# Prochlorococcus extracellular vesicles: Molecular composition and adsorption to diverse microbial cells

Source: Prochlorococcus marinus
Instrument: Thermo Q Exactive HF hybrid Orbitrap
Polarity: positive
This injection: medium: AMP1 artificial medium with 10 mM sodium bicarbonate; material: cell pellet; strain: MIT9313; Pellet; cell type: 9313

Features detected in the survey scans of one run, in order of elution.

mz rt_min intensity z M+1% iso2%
115.095 21.92 6.8e4 - - -
154.990 21.94 1.3e5 - - -
221.987 21.97 2.1e5 - - -
196.017 21.97 8.2e4 - - -
261.946 21.99 1.5e5 - - -
195.974 21.99 1.5e5 - - -
304.922 21.99 1.1e5 - - -
135.067 22.00 1.4e5 - - -
91.051 22.03 8.6e4 - - -
87.056 22.05 6.1e5 - - -
302.925 22.05 2.8e5 - - -
228.069 22.05 6.7e4 - - -
104.090 22.05 6.4e4 - - -
94.546 22.06 1.5e5 - - -
115.051 22.06 1.2e5 - - -
193.065 22.08 6.0e4 - - -
151.098 22.13 2.7e5 - - -
129.066 22.13 1.7e5 - - -
150.066 22.13 8.7e4 - - -
220.990 22.14 2.0e5 - - -
303.926 22.14 1.2e5 - - -
368.897 22.16 2.2e5 - - -
223.021 22.16 2.0e5 - - -
288.924 22.16 9.4e4 - - -
114.066 22.17 3.6e5 - - -
101.035 22.19 9.9e4 - - -
137.071 22.20 9.4e4 - - -
139.061 22.20 8.0e4 - - -
284.927 22.22 5.7e5 - - -
218.955 22.22 3.8e5 - - -
500.840 22.22 7.5e4 - - -
94.547 22.24 1.2e5 - - -
434.869 22.24 8.4e4 - - -
540.833 22.24 7.4e4 - - -
432.845 22.24 6.1e4 - - -
149.082 22.25 3.5e5 - - -
128.082 22.25 3.4e5 - - -
416.870 22.25 3.1e5 1 31 28
286.924 22.25 1.7e5 - - -
352.896 22.25 1.2e5 - - -
161.082 22.25 1.1e5 - - -
632.785 22.25 9.5e4 - - -
672.778 22.25 6.9e4 - - -
194.104 22.25 6.8e4 - - -
126.066 22.27 6.0e5 1 8 -
176.093 22.27 4.9e5 - - -
136.087 22.27 4.9e5 - - -
108.056 22.27 2.3e5 - - -
156.077 22.27 2.0e5 - - -
482.842 22.27 1.8e5 1 28 31
155.093 22.27 1.2e5 - - -
165.077 22.27 8.6e4 - - -
164.093 22.27 7.9e4 - - -
634.781 22.27 6.4e4 - - -
456.863 22.27 6.0e4 - - -
129.077 22.28 2.2e5 - - -
153.077 22.28 2.1e5 - - -
588.807 22.28 9.7e4 - - -
114.055 22.28 6.8e4 - - -
235.967 22.28 6.3e4 - - -
102.067 22.30 4.3e5 - - -
138.066 22.30 3.6e5 - - -
150.001 22.30 1.9e5 - - -
656.775 22.30 7.4e4 - - -
866.706 22.30 6.9e4 - - -
165.071 22.31 4.4e5 - - -
117.066 22.31 2.9e5 - - -
104.090 22.31 7.4e4 - - -
137.984 22.33 6.3e5 - - -
179.010 22.33 2.3e5 - - -
191.028 22.33 1.5e5 - - -
285.961 22.33 1.5e5 - - -
720.753 22.33 1.0e5 - - -
146.926 22.33 7.4e4 - - -
125.090 22.33 7.2e4 - - -
96.958 22.33 7.1e4 - - -
350.899 22.34 4.0e5 - - -
148.967 22.34 3.6e5 - - -
136.950 22.34 3.5e5 - - -
124.004 22.34 3.2e5 - - -
215.973 22.34 1.9e5 - - -
165.064 22.34 1.3e5 - - -
174.946 22.34 1.2e5 - - -
156.138 22.34 1.2e5 - - -
182.092 22.34 9.6e4 - - -
177.114 22.34 9.0e4 - - -
191.093 22.34 8.5e4 - - -
142.948 22.34 8.4e4 - - -
231.950 22.34 8.2e4 - - -
655.780 22.34 5.9e4 - - -
214.939 22.36 6.2e5 1 9 17
144.077 22.36 3.0e5 - - -
184.920 22.36 2.1e5 - - -
164.930 22.36 1.7e5 - - -
256.929 22.36 1.2e5 - - -
352.875 22.36 1.0e5 - - -
255.932 22.36 8.9e4 - - -
171.088 22.36 7.2e4 - - -
99.069 22.36 7.2e4 - - -
254.913 22.36 6.2e4 - - -
204.923 22.36 5.7e4 - - -
100.051 22.37 4.6e5 - - -
242.914 22.37 3.1e5 - - -
250.892 22.37 2.6e5 - - -
177.976 22.37 2.4e5 - - -
89.071 22.37 1.8e5 - - -
99.067 22.37 1.5e5 - - -
356.856 22.37 1.3e5 - - -
229.968 22.37 1.2e5 - - -
268.947 22.37 9.7e4 - - -
152.082 22.39 3.4e5 - - -
188.959 22.39 1.6e5 - - -
201.991 22.39 1.4e5 - - -
294.924 22.39 1.4e5 - - -
224.913 22.39 1.3e5 - - -
351.900 22.39 1.2e5 - - -
522.835 22.39 1.1e5 - - -
290.884 22.40 2.5e5 - - -
478.858 22.40 2.1e5 - - -
148.087 22.40 2.1e5 - - -
243.948 22.40 2.0e5 - - -
348.878 22.40 1.7e5 - - -
374.891 22.40 1.4e5 - - -
386.875 22.40 1.3e5 - - -
186.912 22.40 1.2e5 - - -
545.831 22.40 9.7e4 - - -
465.846 22.42 6.0e5 - - -
252.916 22.42 5.8e5 - - -
466.842 22.42 4.8e5 - - -
442.863 22.42 3.1e5 - - -
96.045 22.42 1.9e5 - - -
654.778 22.42 1.7e5 - - -
439.866 22.42 1.6e5 - - -
396.848 22.42 1.3e5 - - -
230.917 22.42 1.2e5 - - -
255.965 22.42 9.5e4 - - -
692.749 22.42 5.6e4 - - -
103.051 22.43 1.6e5 - - -
492.837 22.43 1.5e5 - - -
102.034 22.43 1.5e5 - - -
598.804 22.43 1.4e5 - - -
334.874 22.43 1.2e5 - - -
173.078 22.43 7.5e4 - - -
480.822 22.45 2.6e5 - - -
228.940 22.45 1.1e5 - - -
374.857 22.46 4.9e5 - - -
546.794 22.46 3.5e5 - - -
638.775 22.46 1.8e5 - - -
536.165 22.46 1.6e5 - - -
425.853 22.46 1.1e5 - - -
542.857 22.46 7.5e4 - - -
414.850 22.48 4.6e5 - - -
637.783 22.48 2.7e5 - - -
454.842 22.48 2.4e5 - - -
138.103 22.48 2.1e5 - - -
182.140 22.49 2.1e5 - - -
440.829 22.49 1.9e5 - - -
373.894 22.49 1.6e5 - - -
532.814 22.51 2.6e5 - - -
579.865 22.52 1.1e5 - - -
212.033 22.54 1.8e5 - - -
210.976 22.54 8.9e4 - - -
337.945 22.54 8.8e4 - - -
438.865 22.55 5.9e5 - - -
728.822 22.55 2.6e5 - - -
234.077 22.57 4.1e5 - - -
659.276 22.57 2.2e5 - - -
426.906 22.57 1.0e5 - - -
292.876 22.58 2.8e5 - - -
886.804 22.58 2.6e5 - - -
398.841 22.58 2.4e5 - - -
838.726 22.58 9.7e4 - - -
132.003 22.60 6.9e4 - - -
129.332 22.61 3.6e5 - - -
772.785 22.61 1.1e5 - - -
319.895 22.61 9.5e4 - - -
679.776 22.61 8.4e4 - - -
849.221 22.63 3.4e5 - - -
824.801 22.63 2.4e5 - - -
874.304 22.64 4.6e5 - - -
677.778 22.64 2.6e5 - - -
710.284 22.64 2.5e5 - - -
752.276 22.64 2.5e5 - - -
332.869 22.64 2.0e5 - - -
128.876 22.64 1.0e5 - - -
299.905 22.64 9.7e4 - - -
89.071 22.64 8.9e4 - - -
190.954 22.64 8.8e4 - - -
173.078 22.64 8.3e4 - - -
876.777 22.66 3.2e5 - - -
887.267 22.66 2.7e5 - - -
129.031 22.66 2.5e5 - - -
836.259 22.66 2.3e5 - - -
292.920 22.66 1.9e5 - - -
763.267 22.66 1.1e5 - - -
421.901 22.67 5.5e5 - - -
510.889 22.67 4.2e5 - - -
784.781 22.67 1.6e5 - - -
253.932 22.69 5.0e5 - - -
644.340 22.69 9.3e4 - - -
359.922 22.70 6.1e5 - - -
802.820 22.70 5.3e5 - - -
782.738 22.70 3.7e5 - - -
792.294 22.70 3.6e5 - - -
679.274 22.70 3.2e5 - - -
224.035 22.70 3.1e5 - - -
803.286 22.70 2.8e5 - - -
750.804 22.70 2.4e5 - - -
719.304 22.70 1.9e5 - - -
478.858 22.70 1.1e5 - - -
805.761 22.72 5.5e5 - - -
316.907 22.72 4.2e5 - - -
612.839 22.72 3.8e5 - - -
780.836 22.72 3.3e5 - - -
867.258 22.72 2.9e5 - - -
794.267 22.72 2.9e5 - - -
772.285 22.72 2.7e5 - - -
730.295 22.72 2.4e5 - - -
626.792 22.72 8.8e4 - - -
863.815 22.73 5.4e5 - - -
827.740 22.73 5.3e5 - - -
854.796 22.73 4.9e5 - - -
634.818 22.73 4.8e5 - - -
470.870 22.73 4.3e5 - - -
888.743 22.73 4.2e5 - - -
444.905 22.73 4.1e5 - - -
623.828 22.73 3.9e5 - - -
528.851 22.73 2.8e5 - - -
276.940 22.73 2.6e5 - - -
210.976 22.73 1.3e5 - - -
708.813 22.73 1.1e5 - - -
429.867 22.73 7.5e4 - - -
170.983 22.75 4.5e5 - - -
856.268 22.75 3.5e5 - - -
586.786 22.75 2.5e5 - - -
896.286 22.76 5.4e5 2 69 -
541.819 22.76 4.9e5 - - -
759.823 22.76 3.8e5 - - -
603.818 22.76 3.8e5 - - -
616.815 22.76 3.8e5 - - -
845.276 22.76 3.6e5 - - -
770.814 22.76 3.5e5 - - -
579.865 22.76 1.2e5 - - -
832.313 22.78 5.4e5 - - -
728.322 22.78 4.9e5 - - -
638.834 22.78 3.9e5 - - -
356.900 22.78 2.5e5 - - -
213.939 22.78 2.4e5 - - -
701.265 22.78 2.3e5 - - -
655.330 22.78 2.2e5 - - -
531.814 22.78 1.1e5 - - -
816.749 22.79 3.6e5 - - -
590.855 22.79 3.0e5 - - -
82.027 22.79 2.8e5 - - -
249.965 22.79 2.7e5 - - -
805.257 22.79 2.4e5 - - -
741.286 22.79 2.4e5 - - -
138.103 22.79 9.7e4 - - -
770.313 22.81 6.5e5 - - -
865.286 22.81 5.7e5 - - -
721.779 22.81 5.4e5 - - -
678.816 22.81 4.8e5 - - -
781.304 22.81 4.3e5 - - -
576.834 22.81 4.1e5 - - -
722.816 22.81 3.3e5 - - -
761.294 22.81 2.8e5 - - -
96.045 22.81 1.2e5 - - -
706.340 22.81 1.2e5 - - -
675.340 22.82 3.0e5 - - -
581.838 22.82 2.8e5 - - -
84.056 22.82 1.1e5 - - -
576.296 22.82 1.1e5 - - -
364.905 22.84 3.9e5 - - -
460.859 22.84 3.1e5 - - -
140.068 22.84 3.0e5 - - -
699.294 22.84 2.4e5 - - -
283.910 22.84 1.3e5 - - -
117.066 22.84 1.0e5 - - -
505.838 22.84 9.8e4 - - -
115.087 22.84 9.4e4 - - -
404.886 22.85 6.7e5 - - -
885.296 22.85 6.6e5 - - -
488.869 22.85 6.3e5 - - -
280.923 22.85 5.7e5 - - -
250.949 22.85 4.9e5 - - -
761.795 22.85 4.9e5 - - -
355.929 22.85 4.7e5 - - -
210.943 22.85 4.0e5 - - -
704.779 22.85 3.9e5 - - -
712.258 22.85 3.8e5 2 112 -
594.870 22.85 3.4e5 - - -
315.937 22.85 3.1e5 - - -
785.251 22.85 2.2e5 - - -
337.945 22.85 1.4e5 - - -
806.728 22.87 5.1e5 - - -
812.805 22.87 5.1e5 - - -
616.852 22.87 4.7e5 - - -
598.815 22.87 4.0e5 - - -
682.798 22.87 3.6e5 - - -
784.817 22.87 3.6e5 - - -
462.878 22.87 3.2e5 - - -
722.779 22.87 3.2e5 - - -
887.267 22.87 3.1e5 - - -
293.955 22.87 2.9e5 - - -
647.782 22.87 2.9e5 - - -
686.331 22.87 2.7e5 - - -
762.835 22.87 2.5e5 - - -
763.267 22.87 1.4e5 - - -
677.312 22.87 1.2e5 - - -
400.903 22.87 1.1e5 - - -
856.767 22.87 1.1e5 - - -
126.103 22.87 7.9e4 - - -
643.838 22.88 6.4e5 - - -
90.977 22.88 6.3e5 - - -
532.870 22.88 6.1e5 - - -
879.720 22.88 5.6e5 - - -
610.804 22.88 5.5e5 - - -
726.762 22.88 5.2e5 - - -
638.797 22.88 5.2e5 - - -
196.941 22.88 5.0e5 - - -
621.856 22.88 4.9e5 - - -
532.833 22.88 4.6e5 - - -
356.913 22.88 4.1e5 - - -
360.896 22.88 3.7e5 - - -
810.743 22.88 3.5e5 - - -
601.847 22.88 3.0e5 - - -
874.804 22.88 2.9e5 - - -
606.294 22.88 2.6e5 - - -
754.249 22.88 2.5e5 - - -
728.823 22.88 2.5e5 - - -
878.250 22.88 2.4e5 - - -
752.277 22.88 2.4e5 - - -
788.760 22.88 2.2e5 - - -
806.765 22.88 2.1e5 - - -
303.908 22.88 1.4e5 - - -
111.092 22.88 9.7e4 - - -
531.833 22.90 6.8e5 - - -
843.805 22.90 6.5e5 - - -
466.887 22.90 6.4e5 - - -
866.724 22.90 6.1e5 - - -
492.852 22.90 5.3e5 - - -
129.332 22.90 4.9e5 - - -
827.239 22.90 4.5e5 - - -
448.888 22.90 4.0e5 - - -
572.807 22.90 3.7e5 - - -
790.322 22.90 3.6e5 - - -
554.852 22.90 3.6e5 - - -
660.817 22.90 2.8e5 - - -
130.969 22.90 2.7e5 - - -
292.876 22.90 1.4e5 - - -
697.823 22.90 1.3e5 - - -
276.090 22.90 1.1e5 - - -
615.815 22.91 6.6e5 - - -
759.322 22.91 5.1e5 - - -
899.730 22.91 5.0e5 - - -
128.576 22.91 4.9e5 - - -
583.810 22.91 4.3e5 - - -
834.285 22.91 4.1e5 2 90 -
838.229 22.91 3.9e5 - - -
849.722 22.91 3.9e5 - - -
814.276 22.91 3.8e5 - - -
796.240 22.91 3.7e5 - - -
739.312 22.91 3.5e5 - - -
94.546 22.91 3.4e5 - - -
750.303 22.91 3.3e5 - - -
399.874 22.91 3.2e5 - - -
847.248 22.91 2.9e5 - - -
292.921 22.91 2.9e5 - - -
626.289 22.91 1.1e5 - - -
426.906 22.91 1.0e5 - - -
868.730 22.93 6.2e5 - - -
783.778 22.93 5.5e5 1 24 -
142.967 22.93 5.5e5 - - -
209.942 22.93 5.1e5 - - -
700.799 22.93 3.7e5 - - -
825.268 22.93 2.7e5 - - -
762.799 22.93 1.1e5 - - -
773.757 22.94 6.5e5 - - -
823.294 22.94 5.6e5 - - -
717.331 22.94 4.5e5 - - -
781.304 22.94 4.1e5 - - -
359.896 22.94 3.6e5 - - -
868.799 22.94 1.4e5 - - -
94.066 22.94 1.4e5 - - -
860.213 22.94 1.3e5 - - -
699.769 22.96 5.3e5 - - -
575.293 22.96 4.8e5 - - -
678.853 22.96 4.2e5 - - -
876.276 22.96 4.0e5 - - -
748.331 22.96 3.4e5 - - -
700.834 22.96 3.3e5 - - -
828.740 22.96 2.5e5 - - -
386.887 22.97 6.3e5 - - -
275.939 22.97 5.1e5 - - -
102.975 22.97 5.0e5 - - -
360.923 22.97 3.2e5 - - -
740.816 22.97 3.2e5 - - -
422.885 22.97 3.2e5 - - -
95.044 22.97 3.1e5 - - -
816.249 22.97 2.9e5 - - -
